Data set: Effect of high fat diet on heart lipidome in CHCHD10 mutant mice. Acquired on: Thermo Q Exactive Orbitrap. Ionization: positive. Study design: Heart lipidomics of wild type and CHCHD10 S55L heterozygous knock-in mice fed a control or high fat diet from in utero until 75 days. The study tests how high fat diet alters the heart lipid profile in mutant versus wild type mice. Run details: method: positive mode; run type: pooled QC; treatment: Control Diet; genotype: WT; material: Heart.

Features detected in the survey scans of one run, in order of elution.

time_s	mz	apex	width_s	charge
945	890.651	4.4e5	11	-
946	1181.749	6.3e6	12	1
946	714.505	4.8e6	13	1
946	777.611	1.4e6	9	1
946	810.530	1.1e6	15	1
946	852.493	8.7e5	8	1
946	787.602	7.3e5	7	-
946	849.614	6.2e5	14	-
946	565.431	4.6e5	12	-
946	389.344	4.5e5	16	-
946	752.515	4.4e5	13	-
948	740.558	4.0e6	12	1
948	916.589	6.6e5	11	-
948	800.519	5.7e5	11	1
949	786.502	8.3e6	11	1
949	802.477	2.2e6	9	1
949	754.550	1.4e6	14	-
949	793.509	5.6e5	9	-
949	429.372	4.7e5	19	-
950	778.535	6.8e6	14	1
950	880.581	2.5e6	11	1
950	797.526	9.2e5	12	1
950	714.541	8.8e5	9	-
950	896.554	5.1e5	7	-
950	768.491	4.6e5	9	-
952	746.511	4.7e6	12	-
952	820.583	3.3e6	14	1
952	826.594	1.7e6	12	1
952	775.544	1.4e6	8	-
952	388.341	1.4e6	95	-
952	794.509	1.1e6	15	-
952	478.461	8.9e5	7	-
952	623.502	8.3e5	12	-
952	799.513	6.4e5	8	-
952	479.464	4.8e5	8	-
953	870.537	6.2e6	8	1
953	339.289	1.9e6	14	1
953	792.577	1.3e6	11	1
953	939.542	9.0e5	4	-
953	800.578	6.4e5	9	-
953	840.587	5.3e5	4	-
954	766.570	3.4e6	8	-
954	892.568	1.7e6	9	-
954	767.533	1.7e6	14	-
954	812.514	1.4e6	5	-
956	836.539	2.0e6	9	-
957	844.524	8.3e6	9	1
958	767.573	1.7e6	11	-
961	703.570	2.1e6	7	-
968	742.561	4.9e6	9	-
971	627.534	2.4e6	14	-
974	764.557	5.0e6	16	-
974	788.522	2.8e6	12	-
975	807.509	7.1e6	8	-
975	762.500	1.6e6	11	-
977	531.407	1.5e6	19	-
978	882.597	1.9e6	10	-
979	870.535	3.2e6	10	-
979	904.589	2.4e6	16	-
979	933.543	2.0e6	8	-
979	798.596	1.2e6	11	-
981	884.611	4.3e6	12	1
981	845.528	4.0e6	14	-
981	794.508	3.4e6	8	1
981	841.557	2.7e6	14	-
981	923.580	1.1e6	7	-
981	718.535	1.0e6	8	-
982	814.536	4.1e6	19	1
982	781.555	1.8e6	11	-
982	388.341	1.4e6	16	-
982	628.537	1.0e6	9	-
983	792.589	5.8e6	14	1
983	372.318	1.6e6	8	-
983	742.570	1.3e6	8	-
983	905.588	1.0e6	9	-
983	715.508	7.9e5	8	-
985	728.516	3.4e6	9	1
985	805.592	1.4e6	8	-
985	816.589	1.2e6	11	-
986	745.554	1.1e6	15	-
987	704.512	4.2e6	11	-
987	704.525	3.4e6	7	-
987	780.549	3.1e6	12	-
987	816.548	1.8e6	11	-
989	804.588	2.1e6	12	-
989	704.494	1.4e6	7	-
990	862.555	2.1e6	12	-
990	704.628	2.1e6	8	-
990	752.521	2.0e6	11	1
990	721.586	1.6e6	7	-
990	391.283	1.5e6	15	-
990	722.510	1.2e6	8	-
992	752.556	3.5e6	7	1
992	836.623	3.0e6	9	-
992	793.555	2.3e6	7	-
992	522.597	2.2e6	8	-
992	874.493	2.1e6	7	-
993	766.572	7.1e6	9	1
994	577.517	4.7e6	10	1
994	820.521	3.3e6	11	-
994	651.510	1.9e6	5	-
995	746.512	7.4e6	9	1
995	937.661	1.9e6	9	-
997	737.640	5.4e6	12	-
997	782.429	4.8e6	13	-
998	781.990	1.3e6	9	-
1001	850.558	6.1e6	11	-
1005	645.544	3.5e6	8	-
1005	880.588	2.9e6	8	-
1006	830.565	3.3e6	17	-
1006	932.615	2.4e6	12	-
1007	909.543	6.2e6	13	1
1007	734.509	4.6e6	10	1
1007	840.573	3.2e6	10	-
1007	768.587	1.7e6	9	-
1008	341.304	4.4e6	9	-
1010	654.552	3.5e6	7	-
1011	653.548	5.0e6	10	-
1011	913.577	3.6e6	9	-
1012	786.501	6.6e6	12	1
1012	865.640	3.8e6	10	-
1015	748.526	9.5e6	10	-
1015	812.515	5.0e6	5	-
1015	742.574	3.6e6	13	-
1015	884.614	2.9e6	9	-
1015	891.655	2.8e6	6	-
1015	754.574	9.3e5	10	-
1016	816.552	1.9e6	10	-
1019	391.283	8.0e5	15	-
1020	762.527	3.5e6	9	-
1023	780.551	9.1e6	22	1
1023	551.502	5.0e6	10	1
1024	722.510	3.5e6	10	-
1024	789.544	2.9e6	6	-
1024	774.543	1.3e6	9	-
1028	850.557	2.1e6	7	-
1031	784.643	9.3e6	11	1
1031	784.680	5.1e6	13	-
1031	771.513	2.6e6	15	-
1033	826.558	6.8e6	11	-
1033	388.341	1.6e6	8	-
1034	822.543	2.6e6	10	-
1034	889.568	1.6e6	9	-
1037	804.549	3.8e6	9	-
1037	827.559	3.3e6	16	-
1037	638.605	3.1e6	8	-
1037	799.547	1.6e6	8	-
1037	858.595	1.3e6	16	-
1037	797.527	8.8e5	8	-
1038	706.541	1.4e6	10	-
1038	856.582	1.4e6	7	-
1038	641.302	6.5e5	5	-
1039	762.503	5.5e6	8	1
1039	814.570	3.7e6	5	1
1039	724.527	3.6e6	8	1
1039	372.318	1.8e6	6	-
1039	910.630	1.5e6	9	-
1040	820.546	7.9e6	8	1
1040	690.506	4.8e6	11	1
1040	531.406	7.6e5	10	-
1041	599.503	7.4e6	8	1
1041	710.511	2.1e6	6	-
1042	862.621	3.9e6	17	-
1044	690.542	5.0e6	10	-
1044	809.688	3.3e6	7	-
1044	846.540	1.9e6	9	-
1045	778.535	8.1e6	11	1
1045	700.571	2.2e6	7	-
1048	930.603	9.4e6	9	1
1048	788.595	5.3e6	11	-
1048	867.654	3.1e6	11	-
1048	913.579	3.0e6	6	-
1049	653.549	5.6e6	11	1
1049	856.581	2.2e6	11	-
1049	651.532	1.8e6	32	-
1049	868.600	1.1e6	11	-
1050	749.614	2.1e6	8	-
1050	625.492	1.8e6	8	-
1051	850.556	8.2e6	13	1
1051	784.522	4.0e6	11	-
1051	766.478	3.1e6	8	-
1051	838.611	2.4e6	12	-
1053	716.555	6.4e6	13	1
1053	911.560	2.6e6	9	-
1055	814.611	1.7e6	12	-
1055	576.569	7.3e5	11	-
1056	738.622	2.0e6	10	-
1056	531.407	1.8e6	6	-
1057	886.630	4.2e6	18	-
1057	814.569	3.2e6	8	-
1057	758.639	1.8e6	6	-
1058	738.504	2.1e6	4	-
1058	864.573	1.7e6	6	-
1060	774.590	7.7e6	11	1
1060	918.605	5.0e6	9	1
1060	641.549	3.5e6	10	1
1060	780.588	1.9e6	6	-
1061	848.612	2.4e6	7	-
1061	901.578	2.1e6	8	-
1062	575.503	3.8e6	11	1
1062	787.484	1.7e6	7	-
1062	842.567	1.5e6	14	-
1062	763.545	6.7e5	10	-
1063	536.503	2.0e6	11	-
1063	818.567	1.7e6	18	-
1063	429.372	7.6e5	14	-
1064	385.273	7.0e6	12	-
1064	508.281	6.6e6	11	1
1064	364.260	4.3e6	8	-
1064	887.633	2.7e6	12	-
1064	518.492	2.6e6	11	-
1066	849.647	6.5e6	12	1
1066	526.292	5.2e6	11	1
1066	786.480	3.4e6	13	-
1066	841.567	3.1e6	12	-
1066	772.512	3.0e6	8	-
1066	519.495	1.5e6	7	-
1067	747.600	5.5e6	11	-
1067	601.517	2.8e6	12	-
1067	805.641	1.6e6	8	-
1068	804.551	6.9e6	13	1
1068	807.636	2.1e6	7	-
1068	386.276	2.1e6	11	-
1068	717.558	1.0e6	7	-
1069	875.661	2.9e6	8	1
1069	812.497	2.1e6	5	-
1069	388.341	1.8e6	6	-
1069	372.318	1.5e6	7	-
1070	633.522	6.1e6	10	1
1072	796.526	9.1e6	9	1
1072	920.599	5.4e6	10	1
1072	390.276	1.6e6	9	-
1073	954.606	4.0e6	7	-
1073	591.533	3.4e6	7	-
1073	653.549	2.8e6	15	-
1074	724.527	2.0e6	5	-
1074	754.539	1.6e6	16	-
1077	655.565	5.7e6	14	-
1078	932.623	6.6e6	10	1
1080	889.579	6.3e6	11	-
1082	625.518	4.3e6	8	-
1083	800.556	4.1e6	8	-
1083	872.552	3.5e6	19	-
1083	692.523	2.2e6	11	-
1084	780.590	5.3e6	10	-
1084	890.585	2.9e6	14	-
1086	858.586	4.6e6	19	-
1086	536.164	1.3e6	19	-
1087	651.532	4.7e6	11	1
1087	924.597	4.3e6	13	1
1088	753.613	2.7e6	14	-
1088	781.589	2.6e6	6	-
1089	550.627	7.9e6	11	1
1089	371.315	5.3e6	17	-
1089	791.576	4.4e6	9	-
1089	710.559	3.5e6	7	-
1089	570.546	1.7e6	6	-
1090	807.571	3.4e6	12	-
1090	627.532	2.6e6	6	-
1092	746.508	4.9e6	7	1
1092	863.631	4.3e6	6	-
1092	508.580	1.8e6	10	-
1093	765.524	2.5e6	6	-
1093	886.628	1.8e6	7	-
1094	583.508	4.9e6	9	1
1094	772.524	4.3e6	10	1
1095	762.540	9.3e6	9	1
1095	780.552	4.1e6	12	-
1098	799.601	4.8e6	15	-
1098	605.550	3.6e6	14	-
1098	865.577	3.2e6	7	-
1098	930.604	2.7e6	8	-
1098	798.538	2.5e6	6	-
1099	864.572	3.3e6	10	-
1100	512.530	2.5e6	7	-
1102	760.695	6.2e6	7	-
1102	606.553	1.1e6	11	-
1108	862.630	5.7e6	15	-
1113	753.560	6.6e6	11	-
1113	806.568	6.1e6	13	-
1115	383.330	3.1e6	5	-
1115	766.572	1.3e6	10	-
1116	783.637	8.1e6	10	1
1116	893.671	6.9e6	10	1
1116	770.605	5.5e6	10	1
1117	815.623	4.3e6	11	-
1119	879.656	3.3e6	8	-
1122	579.534	4.5e6	10	-
1125	816.573	2.5e6	19	-
1126	786.480	5.3e6	13	-
1126	802.572	2.8e6	10	-
1127	764.557	4.0e6	9	1
1127	824.554	3.6e6	14	-
1127	766.572	3.4e6	10	-
1128	798.596	5.1e6	9	1
1128	840.571	3.8e6	17	-
1128	728.554	3.3e6	7	-
1128	702.543	2.7e6	6	-
1130	772.523	3.8e6	6	1
1130	832.581	3.4e6	8	-
1131	577.519	3.0e6	10	1
1131	810.677	2.3e6	8	-
1131	609.523	2.0e6	9	-
1132	745.619	8.0e6	7	1
1132	809.649	5.7e6	20	-
1132	846.634	4.3e6	7	1
1132	737.575	2.1e6	6	-
1132	388.341	1.7e6	7	-
1132	531.407	1.5e6	7	-
1133	782.566	7.1e6	10	1
1133	888.646	3.1e6	10	1
1133	806.603	3.0e6	13	-
1135	337.273	8.3e5	10	-
1136	1049.828	2.0e6	10	-
1137	791.535	7.1e6	17	-
1138	869.670	6.4e6	13	1
1139	1048.821	2.9e6	7	-
1141	738.543	8.3e6	12	1
1141	855.657	4.1e6	5	-
1141	806.509	2.5e6	13	-
1141	765.561	1.8e6	16	-
1142	627.505	3.0e6	18	-
1142	821.585	1.4e6	15	-
1143	858.596	4.9e6	13	1
1143	732.554	3.9e6	7	-
1143	669.332	9.3e5	6	-
1144	764.558	4.5e6	9	-
1145	736.573	4.1e6	19	-
1147	648.505	2.5e6	6	-
1147	778.650	1.5e6	7	-
1148	647.502	3.7e6	11	-
1148	783.637	1.8e6	7	-
1148	808.620	1.6e6	12	-
1148	725.529	7.4e5	7	-
1149	771.607	8.0e6	8	1
1149	772.574	4.8e6	7	-
1149	766.571	2.2e6	11	1
1149	792.625	2.1e6	10	1
1149	814.538	1.9e6	6	-
1149	762.542	7.5e5	8	-
1150	766.535	7.4e6	8	1
1150	792.581	2.9e6	16	1
1150	845.673	1.7e6	11	-
1150	742.573	1.2e6	13	-
1151	797.653	6.1e6	8	1
1151	832.583	2.5e6	10	-
1151	764.615	2.4e6	8	-
1153	829.678	3.5e6	11	1
1153	708.556	2.9e6	10	1
1154	582.508	6.6e6	11	-
1154	502.497	1.5e6	9	-
1155	799.543	9.0e6	12	-
1155	385.273	3.7e6	11	1
1155	639.640	1.3e6	6	-
1156	877.676	5.5e6	11	1
1156	755.566	4.1e6	9	-
1156	508.281	3.8e6	7	1
1156	777.619	3.5e6	11	-
1156	392.291	3.1e6	7	-
1156	842.588	2.7e6	10	-
1156	814.510	2.4e6	9	1
1156	777.655	2.2e6	6	-
1156	777.465	2.2e6	7	-
1156	611.538	1.6e6	6	-
1158	1004.793	4.3e6	11	1
1158	774.542	3.8e6	16	1
1158	526.292	2.9e6	11	1
1158	583.511	2.7e6	12	-
1158	714.541	2.5e6	9	1
1158	547.471	6.0e5	11	-
1159	726.542	3.9e6	12	1
1159	735.660	2.3e6	10	-
1160	522.596	3.3e6	10	-
1160	775.632	1.6e6	6	-
1162	573.487	2.9e6	13	-
1162	586.522	2.4e6	8	1
1162	388.341	1.4e6	10	-
1163	1178.759	5.1e6	10	1
1163	860.612	4.4e6	10	1
1163	1161.732	4.2e6	8	1
1163	797.653	2.2e6	14	-
1163	808.620	1.1e6	10	-
1163	849.655	1.0e6	12	-
1163	311.258	4.5e5	10	-
1166	812.693	2.1e6	7	-
1166	690.577	1.9e6	10	-
1167	766.610	8.5e6	10	1
1167	804.625	5.5e6	12	1
1167	795.670	2.3e6	7	-
1167	848.650	1.6e6	12	-
1167	805.591	1.1e6	10	-
1167	574.491	7.3e5	11	-
1167	550.627	5.9e5	9	-
1168	895.689	5.0e6	10	1
1168	832.521	3.8e6	8	1
1168	881.673	2.0e6	10	1
1168	632.523	1.3e6	13	-
1168	914.659	1.3e6	10	-
1168	591.498	6.9e5	16	-
1170	764.559	5.4e6	6	1
